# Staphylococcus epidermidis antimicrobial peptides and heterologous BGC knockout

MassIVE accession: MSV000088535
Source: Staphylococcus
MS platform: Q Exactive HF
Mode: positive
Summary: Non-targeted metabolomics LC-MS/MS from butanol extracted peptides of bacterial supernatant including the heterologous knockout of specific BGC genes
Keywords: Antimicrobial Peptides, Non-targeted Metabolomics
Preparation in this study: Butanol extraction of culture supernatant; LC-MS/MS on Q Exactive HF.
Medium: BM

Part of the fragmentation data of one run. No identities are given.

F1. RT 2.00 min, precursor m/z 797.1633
Mz 218.8503 Int 8
Mz 218.8750 Int 11
Mz 285.0355 Int 7
Mz 299.0149 Int 8
Mz 303.0464 Int 6
Mz 303.3223 Int 6
Mz 342.9901 Int 45
Mz 361.0000 Int 31
Mz 383.0684 Int 22
Mz 391.0761 Int 41
Mz 409.0150 Int 8
Mz 409.0861 Int 29
Mz 431.0194 Int 17
Mz 437.0066 Int 57
Mz 455.0157 Int 5
Mz 603.2277 Int 12
Mz 607.1157 Int 6
Mz 635.1104 Int 100
Mz 797.1564 Int 5

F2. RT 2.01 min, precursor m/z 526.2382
Mz 98.0726 Int 2
Mz 115.1304 Int 2
Mz 122.0028 Int 2
Mz 157.1745 Int 2
Mz 158.1629 Int 2
Mz 177.0996 Int 3
Mz 204.0738 Int 6
Mz 215.9761 Int 2
Mz 230.0892 Int 6
Mz 246.1221 Int 9
Mz 252.1690 Int 3
Mz 259.0797 Int 6
Mz 275.1111 Int 24
Mz 303.3282 Int 2
Mz 343.1728 Int 8
Mz 388.1942 Int 19
Mz 438.1721 Int 6
Mz 481.2168 Int 27
Mz 483.1940 Int 7
Mz 526.2370 Int 100

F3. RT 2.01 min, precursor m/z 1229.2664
Mz 217.8559 Int 22
Mz 226.9635 Int 4
Mz 261.8806 Int 4
Mz 298.7536 Int 4
Mz 303.3257 Int 7
Mz 342.9904 Int 15
Mz 360.9992 Int 9
Mz 594.0265 Int 63
Mz 595.0281 Int 100
Mz 635.1063 Int 13
Mz 756.0713 Int 7
Mz 757.0792 Int 10
Mz 919.1143 Int 5

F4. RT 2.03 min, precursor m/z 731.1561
Mz 141.1025 Int 5
Mz 169.1338 Int 8
Mz 197.1291 Int 27
Mz 299.0533 Int 6
Mz 303.3117 Int 5
Mz 317.0617 Int 21
Mz 342.7320 Int 6
Mz 342.9904 Int 24
Mz 360.9987 Int 17
Mz 410.0627 Int 5
Mz 508.0807 Int 7
Mz 521.0977 Int 5
Mz 569.1033 Int 100

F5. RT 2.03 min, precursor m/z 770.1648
Mz 130.0651 Int 6
Mz 211.9855 Int 5
Mz 217.2458 Int 32
Mz 270.8059 Int 5
Mz 303.3398 Int 8
Mz 338.0580 Int 10
Mz 342.9898 Int 28
Mz 345.0287 Int 6
Mz 356.0692 Int 85
Mz 361.0006 Int 25
Mz 394.0362 Int 13
Mz 477.0366 Int 7
Mz 478.0399 Int 8
Mz 479.0512 Int 15
Mz 510.0352 Int 9
Mz 608.1110 Int 100
Mz 660.8562 Int 6
Mz 770.1585 Int 10

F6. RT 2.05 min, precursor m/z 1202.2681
Mz 172.8616 Int 2
Mz 303.3143 Int 5
Mz 342.9886 Int 9
Mz 345.0281 Int 4
Mz 356.0694 Int 26
Mz 356.1184 Int 4
Mz 360.9991 Int 6
Mz 394.0372 Int 3
Mz 417.3110 Int 2
Mz 477.0303 Int 2
Mz 479.0468 Int 6
Mz 594.0245 Int 91
Mz 595.0279 Int 100
Mz 608.1080 Int 41
Mz 691.7230 Int 2
Mz 756.0638 Int 4
Mz 757.0823 Int 14
Mz 770.1593 Int 18
Mz 919.1160 Int 4
Mz 1174.9987 Int 2

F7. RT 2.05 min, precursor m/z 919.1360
Mz 342.9897 Int 26
Mz 360.9998 Int 20
Mz 384.9971 Int 2
Mz 396.9986 Int 2
Mz 594.0263 Int 15
Mz 595.0306 Int 100
Mz 637.0445 Int 3
Mz 751.5986 Int 2
Mz 757.0945 Int 3

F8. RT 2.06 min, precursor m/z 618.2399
Mz 86.0969 Int 3
Mz 130.0651 Int 5
Mz 219.0934 Int 10
Mz 228.0122 Int 3
Mz 235.0196 Int 17
Mz 346.0654 Int 6
Mz 364.0767 Int 58
Mz 382.0875 Int 100
Mz 392.0727 Int 18
Mz 418.7050 Int 2
Mz 572.2288 Int 6

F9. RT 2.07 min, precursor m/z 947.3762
Mz 74.9513 Int 2
Mz 98.9101 Int 3
Mz 303.3154 Int 4
Mz 303.3489 Int 4
Mz 350.0038 Int 4
Mz 350.9975 Int 62
Mz 393.0089 Int 4
Mz 429.0241 Int 3
Mz 516.1003 Int 5
Mz 531.1547 Int 3
Mz 541.1423 Int 7
Mz 548.0892 Int 4
Mz 559.1577 Int 28
Mz 577.1658 Int 100
Mz 577.2643 Int 2
Mz 872.0579 Int 3
Mz 907.7255 Int 3

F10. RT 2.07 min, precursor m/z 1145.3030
Mz 219.0031 Int 4
Mz 342.9895 Int 13
Mz 361.0004 Int 10
Mz 487.0284 Int 2
Mz 594.0255 Int 42
Mz 595.0295 Int 100
Mz 637.0453 Int 3
Mz 756.0698 Int 3
Mz 757.0756 Int 9

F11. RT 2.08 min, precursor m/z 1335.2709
Mz 303.3207 Int 7
Mz 309.0119 Int 6
Mz 327.0179 Int 10
Mz 345.0281 Int 100
Mz 363.0388 Int 23
Mz 368.0393 Int 2
Mz 387.0387 Int 3
Mz 471.0574 Int 5
Mz 579.0601 Int 79
Mz 597.0672 Int 3
Mz 621.0731 Int 3
Mz 741.1140 Int 18
Mz 903.1592 Int 9

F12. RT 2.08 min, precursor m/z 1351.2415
Mz 303.3132 Int 2
Mz 342.9898 Int 11
Mz 361.0012 Int 9
Mz 594.0249 Int 46
Mz 595.0305 Int 100
Mz 637.0410 Int 4
Mz 756.0768 Int 5
Mz 757.0829 Int 13
